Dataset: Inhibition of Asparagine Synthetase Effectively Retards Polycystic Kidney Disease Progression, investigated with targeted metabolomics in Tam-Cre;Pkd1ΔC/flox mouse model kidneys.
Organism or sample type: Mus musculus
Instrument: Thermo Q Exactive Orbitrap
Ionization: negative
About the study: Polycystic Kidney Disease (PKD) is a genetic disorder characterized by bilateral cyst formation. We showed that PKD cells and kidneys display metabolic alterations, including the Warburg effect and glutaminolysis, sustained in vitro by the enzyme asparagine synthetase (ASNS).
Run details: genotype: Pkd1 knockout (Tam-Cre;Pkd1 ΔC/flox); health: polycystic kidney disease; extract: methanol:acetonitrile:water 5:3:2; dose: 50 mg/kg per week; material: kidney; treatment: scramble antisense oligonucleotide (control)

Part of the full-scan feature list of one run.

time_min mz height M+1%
1.94 582.378 9.1e5 36
1.94 571.289 9.0e5 38
1.94 237.098 8.1e5 -
1.95 420.243 8.2e5 27
1.95 311.169 3.0e7 18
1.96 309.174 5.1e6 13
1.96 279.164 1.1e6 16
1.96 151.040 8.6e5 7
1.96 145.963 2.1e6 -
1.97 305.216 3.4e7 16
1.97 446.258 1.4e6 25
1.97 353.200 3.1e6 17
1.97 222.121 8.2e5 16
1.97 325.184 2.8e7 20
1.97 221.121 1.3e7 10
1.97 207.106 2.3e6 -
1.98 293.179 1.1e7 14
1.98 421.227 3.6e6 24
1.98 397.227 1.7e6 17
1.98 362.237 8.4e5 21
1.99 441.253 8.9e5 -
1.99 319.231 1.0e7 17
1.99 213.150 1.3e6 11
1.99 215.165 8.9e5 15
2.00 554.346 4.9e6 26
2.00 540.331 2.3e6 28
2.00 339.200 1.4e7 20
2.00 599.320 4.9e6 30
2.00 461.249 1.1e6 45
2.01 145.963 2.3e6 -
2.01 337.206 1.6e6 19
2.01 818.592 1.1e6 52
2.01 816.576 3.1e6 50
2.01 802.560 1.7e6 46
2.01 524.299 1.4e6 28
2.01 844.607 1.3e6 52
2.02 473.283 1.5e6 30
2.02 293.176 1.6e6 18
2.02 381.232 1.1e6 20
2.02 343.213 1.1e6 15
2.03 402.232 1.7e6 19
2.03 309.171 8.7e5 17
2.04 428.248 1.9e6 24
2.04 116.929 4.2e6 -
2.06 580.362 1.1e6 35
2.06 401.302 8.9e5 25
2.06 366.221 8.4e5 -
2.07 179.071 1.1e6 10
2.08 554.346 2.7e7 29
2.08 143.108 3.1e6 8
2.08 540.331 9.7e6 28
2.09 239.060 9.5e6 7
2.09 223.028 2.7e6 6
2.10 445.187 2.8e6 31
2.10 240.059 1.4e6 8
2.10 431.171 9.8e5 28
2.11 582.378 9.8e6 30
2.11 116.929 4.5e6 -
2.11 568.362 3.9e6 30
2.11 191.108 1.2e6 11
2.11 465.304 5.3e6 31
2.12 239.129 9.5e5 15
2.13 243.197 9.5e5 13
2.15 145.963 2.4e6 -
2.15 445.200 2.0e6 25
2.15 431.184 1.5e6 24
2.15 776.499 3.5e6 44
2.15 473.218 2.2e6 28
2.16 157.123 1.8e7 10
2.16 487.419 3.0e6 30
2.16 463.328 1.3e6 24
2.17 211.134 1.5e6 13
2.17 255.197 1.2e6 16
2.18 865.502 6.6e6 56
2.18 580.362 1.4e6 33
2.18 277.181 1.1e6 23
2.19 235.134 1.9e6 19
2.19 351.203 1.3e7 12
2.19 365.164 3.0e6 10
2.19 519.391 2.8e6 -
2.19 425.185 2.3e6 -
2.19 778.515 1.1e6 40
2.19 377.290 9.8e5 -
2.19 306.197 9.1e5 22
2.19 195.139 8.9e5 -
2.20 375.294 3.2e7 -
2.20 841.502 2.4e6 50
2.20 411.170 1.5e6 -
2.20 116.929 8.1e6 -
2.20 449.294 1.1e6 22
2.20 365.218 2.0e7 14
2.20 305.197 1.3e7 11
2.20 165.041 5.6e6 -
2.20 533.406 4.7e6 33
2.20 480.310 1.3e6 -
2.20 520.394 1.0e6 -
2.20 353.200 8.6e5 -
2.21 145.963 2.1e6 -
2.22 817.503 1.1e7 53
2.22 767.487 9.4e5 44
2.22 257.176 3.1e6 16
2.22 867.518 2.1e6 57
2.23 346.260 5.8e6 17
2.23 332.244 2.2e6 16
2.23 166.040 1.0e6 -
2.23 297.047 8.2e5 -
2.23 313.079 7.6e6 -
2.23 314.077 1.2e6 14
2.23 91.022 1.1e6 -
2.23 315.075 9.7e5 -
2.24 233.155 1.2e6 -
2.24 116.929 3.2e7 -
2.24 793.502 7.1e6 47
2.24 376.297 6.3e6 -
2.24 843.518 3.1e6 40
2.24 729.178 2.7e6 57
2.24 223.028 1.3e6 -
2.24 782.498 1.2e6 46
2.24 149.010 9.8e5 -
2.24 389.309 8.6e7 25
2.24 165.041 1.4e7 4
2.24 239.060 3.9e6 -
2.24 810.529 3.8e6 53
2.24 134.895 2.9e6 -
2.24 158.939 1.8e6 -
2.24 834.529 8.3e5 58
2.25 171.139 1.8e7 10
2.25 501.434 5.7e6 30
2.25 202.079 2.9e6 -
2.25 477.344 2.5e6 24
2.25 869.534 1.8e6 44
2.25 746.168 1.5e6 55
2.25 719.149 1.2e6 67
2.25 743.487 1.1e6 -
2.26 524.278 3.9e6 34
2.26 134.895 1.5e6 -
2.27 366.222 1.9e6 -
2.27 118.927 1.7e6 -
2.27 467.287 3.6e6 24
2.27 145.963 2.4e6 -
2.28 769.502 1.4e7 45
2.28 453.271 1.5e6 -
2.28 271.228 1.7e6 16
2.28 722.513 1.3e6 -
2.28 845.534 1.1e6 -
2.28 136.892 8.8e5 -
2.29 819.518 9.9e6 45
2.29 118.927 1.8e6 -
2.29 269.212 8.3e5 20
2.30 117.929 8.1e6 -
2.30 158.939 3.2e6 -
2.30 881.519 1.0e7 52
2.33 116.929 6.6e7 -
2.33 795.518 3.9e6 51
2.33 391.306 2.8e6 -
2.33 134.895 2.5e6 -
2.33 233.155 3.5e6 14
2.33 185.155 2.2e6 11
2.33 297.244 1.0e6 17
2.33 235.170 1.0e6 21
2.33 515.450 9.0e5 40
2.34 132.868 8.1e5 -
2.36 165.041 1.5e6 -
2.36 273.186 1.2e6 24
2.36 500.278 1.9e6 27
2.36 223.170 1.1e6 19
2.37 524.278 4.4e6 31
2.37 341.174 3.4e6 13
2.37 145.963 2.2e6 -
2.37 366.221 1.6e6 -
2.37 858.522 3.2e6 31
2.38 116.929 8.1e7 -
2.38 117.929 9.7e6 -
2.38 118.927 2.3e6 -
2.38 366.222 1.4e6 -
2.38 857.518 6.6e6 -
2.39 883.534 2.3e6 53
2.40 237.186 1.1e6 -
2.40 205.160 2.3e7 15
2.41 250.145 8.1e6 15
2.42 771.518 4.1e6 48
2.42 199.170 3.5e6 -
2.43 199.170 8.7e6 11
2.43 529.466 4.5e6 34
2.43 505.375 1.5e6 21
2.44 299.259 1.2e6 17
2.44 366.221 9.4e5 -
2.45 297.244 1.1e6 17
2.46 116.929 7.5e7 -
2.46 145.963 2.2e6 -
2.46 447.064 9.5e5 29
2.47 134.895 3.5e6 -
2.47 366.222 1.2e6 -
2.48 225.186 1.3e7 14
2.48 555.481 4.2e6 36
2.48 531.391 1.1e6 37
2.49 117.929 8.7e6 8
2.49 116.929 7.6e7 -
2.49 762.508 1.7e6 43
2.50 118.927 2.2e6 -
2.50 213.186 1.1e6 -
2.50 112.986 1.3e6 -
2.51 213.186 4.8e6 14
2.51 543.481 1.9e6 36
2.51 117.929 8.5e6 -
2.51 301.217 3.2e6 18
2.51 793.502 1.0e6 50
2.52 118.927 2.3e6 -
2.52 833.519 1.1e6 -
2.53 116.929 7.0e7 -
2.53 251.202 3.7e6 16
2.53 581.497 1.3e6 38
2.54 145.963 2.2e6 -
2.55 213.186 3.1e6 15
2.55 500.278 1.7e6 28
2.55 543.481 1.7e6 38
2.56 116.929 7.2e7 -
2.56 117.929 8.6e6 -
2.56 118.927 2.0e6 -
2.56 239.202 1.0e6 -
2.57 240.205 1.5e6 -
2.58 277.217 5.2e6 19
2.58 607.513 1.1e6 44
2.58 145.963 2.2e6 -
2.59 116.929 8.1e7 -
2.59 327.233 4.3e7 23
2.59 117.929 9.7e6 -
2.59 657.528 4.8e6 48
2.59 134.895 4.2e6 -
2.59 910.553 3.4e6 30
2.59 118.927 2.4e6 -
2.59 363.210 1.8e6 27
2.59 655.473 8.7e5 64
2.60 239.202 1.8e7 17
2.60 117.929 8.4e6 -
2.60 909.550 6.1e6 -
2.60 569.497 4.2e6 39
2.60 114.934 4.1e6 -
2.60 769.502 9.1e5 55
2.63 145.963 1.9e6 -
2.64 117.929 8.1e6 -
2.65 116.929 7.1e7 0
2.65 265.217 1.1e6 18
2.65 843.539 9.4e5 46
2.66 134.895 1.5e6 -
2.66 116.929 7.9e7 0
2.69 116.929 8.3e7 0
2.69 227.202 3.4e7 15
2.69 303.233 3.1e7 21
2.69 557.497 7.8e6 35
2.69 633.528 3.7e6 42
2.69 145.963 2.2e6 -
2.69 339.209 9.5e5 20
2.70 117.929 1.1e7 -
2.70 118.927 2.7e6 -
2.71 885.549 3.4e7 52
2.71 114.934 4.8e6 -
2.71 311.169 1.7e6 -
2.71 98.395 1.7e6 -
2.71 325.184 1.5e6 21
2.71 429.108 7.9e5 25
2.71 116.929 9.3e7 -
2.71 329.249 3.1e6 27
2.72 117.929 1.1e7 -
2.72 118.927 2.7e6 -
2.75 253.217 1.1e8 17
2.75 583.513 1.6e7 39
2.75 507.442 3.7e6 33
2.75 727.610 1.2e6 56
2.75 114.934 4.6e6 -
2.75 349.205 1.4e6 16
2.75 136.892 1.3e6 -
2.76 202.079 2.7e6 -
2.77 116.929 7.6e7 0
2.77 145.963 2.3e6 -
2.78 279.233 5.0e7 19
2.78 117.929 8.8e6 -
2.78 609.528 7.9e6 42
2.79 745.503 3.6e6 45
2.79 329.249 1.0e6 20
2.79 118.927 1.9e6 -
2.80 241.217 2.5e7 16
2.80 571.513 6.2e6 40
2.81 145.963 2.2e6 -
2.82 114.934 3.6e6 -
2.82 118.927 2.3e6 -
2.84 389.292 1.6e6 18
2.84 116.929 6.9e7 -
2.86 241.217 3.0e7 17
2.86 571.513 6.0e6 40
2.86 609.528 2.8e6 47
2.86 279.233 1.8e7 18
2.87 305.249 4.5e6 21
2.89 145.963 2.0e6 -
2.89 118.927 2.1e6 -
2.90 116.929 7.6e7 -
2.90 117.929 8.8e6 7
2.92 267.233 2.0e7 19
2.92 597.528 4.7e6 42
2.92 861.550 1.4e6 -
2.92 112.986 1.3e6 -
2.92 311.296 9.9e5 25
2.93 116.929 6.9e7 -
2.93 118.927 2.1e6 -
2.94 305.249 1.7e6 22
2.96 331.264 2.1e6 24
2.99 256.236 2.0e6 9
2.99 586.532 1.1e6 -
2.99 106.041 9.4e5 -
2.99 888.569 8.2e5 32
3.00 145.963 2.3e6 -
3.01 116.929 7.0e7 -
3.01 117.929 7.8e6 -
3.01 887.566 1.8e6 -
3.01 536.381 1.1e6 -
3.06 116.929 8.2e7 -
3.06 118.927 2.5e6 -
3.06 136.892 1.4e6 -
3.06 293.249 9.0e5 21
3.06 585.528 1.7e7 41
3.06 729.625 1.4e6 53
3.06 65.059 9.0e5 -
3.07 255.233 1.4e8 18
3.07 365.265 9.3e6 20
3.07 511.473 5.5e6 38
3.07 351.221 2.8e6 17
3.07 511.358 1.8e6 32
3.07 301.238 1.2e6 14
3.08 117.929 9.1e6 7
3.08 134.895 4.7e6 -
3.08 114.934 4.2e6 -
3.08 145.963 2.3e6 -
3.08 417.341 1.9e6 24
3.08 136.892 1.6e6 -
3.09 112.986 1.4e6 -
3.10 612.547 3.7e6 19
3.11 563.505 2.0e6 38
3.11 377.236 1.5e6 20
3.11 755.641 9.2e5 55
3.12 281.249 6.8e7 19
3.12 611.544 8.3e6 -
3.12 136.892 1.1e6 -
3.12 116.929 6.8e7 -
3.12 118.927 2.1e6 -
3.12 317.225 1.0e6 17
3.12 443.356 8.4e5 30
3.13 134.895 2.7e6 -
3.15 112.986 1.2e6 -
3.15 136.892 1.0e6 -
3.16 116.929 7.1e7 -
3.16 117.929 8.4e6 -
3.17 118.927 2.0e6 -
3.19 134.895 3.6e6 -
3.19 112.986 1.1e6 -
3.20 116.930 1.1e6 -
3.21 145.963 2.1e6 -
3.21 117.929 8.0e6 8
3.21 307.264 3.4e6 18
3.23 269.249 1.5e7 19
3.23 116.929 7.3e7 -
3.23 134.895 4.1e6 -
3.23 599.544 2.7e6 37
3.23 112.986 1.3e6 -
3.24 747.518 6.4e6 44
3.28 136.892 1.8e6 -
3.28 106.041 8.9e5 -
3.29 117.929 8.4e6 -
3.30 114.934 3.7e6 -
3.30 116.929 6.7e7 -
3.30 112.986 1.2e6 -
3.32 269.249 6.5e6 19
3.32 599.544 1.1e6 38
3.32 136.892 2.3e6 -
3.33 134.895 4.9e6 -
3.33 116.929 7.4e7 0
3.33 117.929 8.4e6 -
3.33 114.934 3.8e6 -
3.33 112.986 1.3e6 -
3.34 135.895 8.0e5 5
3.35 136.892 1.7e6 -
3.35 333.280 8.7e5 23
3.35 145.963 2.1e6 -
3.37 145.963 2.0e6 -
3.38 295.264 1.7e6 19
3.40 118.927 2.0e6 -
3.40 773.534 1.0e6 54
3.40 275.054 8.1e5 -
3.42 117.929 8.6e6 -
3.42 136.892 2.3e6 -
3.44 112.986 1.2e6 -
3.44 116.929 7.8e7 -
3.44 134.895 9.4e6 -
3.44 117.929 9.2e6 8
3.44 136.892 3.0e6 -
3.44 135.895 9.8e5 -
3.45 239.060 4.3e6 7
3.45 165.041 3.0e6 4
3.45 793.168 2.2e6 64
3.45 223.028 1.4e6 -
3.45 820.187 9.1e5 -
